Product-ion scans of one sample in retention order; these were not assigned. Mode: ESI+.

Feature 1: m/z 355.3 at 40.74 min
150.1 , 523
179.0 , 375
184.1 , 359
206.1 , 422
220.2 , 320
314.2 , 328
315.2 , 320
353.1 , 352
353.2 , 422
355.3 , 1000

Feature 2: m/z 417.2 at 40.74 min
151.6 , 139
161.1 , 165
164.1 , 114
349.2 , 1000
350.2 , 313
351.2 , 130
386.2 , 139
414.3 , 127
414.4 , 142
415.3 , 123

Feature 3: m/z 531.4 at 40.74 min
122.1 , 123
173.9 , 136
206.3 , 145
349.2 , 117
383.0 , 117
512.1 , 123
529.4 , 265
529.4 , 123
531.4 , 1000
531.5 , 247

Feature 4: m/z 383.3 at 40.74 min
60.1 , 137
223.1 , 145
243.5 , 114
272.8 , 141
309.2 , 125
360.0 , 98
381.2 , 200
381.3 , 153
381.3 , 365
383.3 , 1000

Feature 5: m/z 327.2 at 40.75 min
148.2 , 374
153.1 , 306
232.2 , 279
247.2 , 367
312.2 , 286
325.2 , 340
325.3 , 1000
325.3 , 306
327.2 , 966
327.3 , 476

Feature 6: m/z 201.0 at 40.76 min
53.9 , 234
131.0 , 344
149.0 , 402
151.0 , 603
159.0 , 517
161.0 , 344
169.0 , 297
169.1 , 340
199.0 , 1000
201.0 , 809

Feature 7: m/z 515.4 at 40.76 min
181.1 , 136
265.4 , 163
299.2 , 124
360.4 , 142
426.6 , 145
512.3 , 163
513.2 , 136
513.4 , 163
513.4 , 227
515.4 , 1000

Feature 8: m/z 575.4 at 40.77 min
355.7 , 178
405.3 , 207
455.3 , 167
506.3 , 190
517.4 , 253
535.4 , 218
573.3 , 253
573.4 , 213
573.9 , 293
575.4 , 1000

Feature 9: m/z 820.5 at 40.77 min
142.2 , 600
184.1 , 817
483.1 , 426
569.5 , 435
693.4 , 635
752.5 , 522
753.5 , 469
818.5 , 504
818.6 , 635
820.5 , 1000

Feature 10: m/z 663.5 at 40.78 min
322.3 , 175
362.1 , 157
417.5 , 192
575.4 , 189
595.3 , 175
660.0 , 164
661.4 , 213
661.5 , 220
663.5 , 1000
663.5 , 189

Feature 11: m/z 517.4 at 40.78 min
159.1 , 194
176.6 , 265
273.2 , 204
459.8 , 260
495.9 , 199
515.3 , 204
515.4 , 694
515.4 , 214
517.2 , 240
517.4 , 1000

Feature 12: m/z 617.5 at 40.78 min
104.1 , 350
117.1 , 350
313.3 , 392
349.2 , 400
485.2 , 383
596.6 , 400
602.6 , 425
614.4 , 400
617.4 , 842
617.5 , 1000

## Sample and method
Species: Mus musculus
Instrument: maXis
Sample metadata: material: intestine
Study: Autism MIA mouse model 20140808
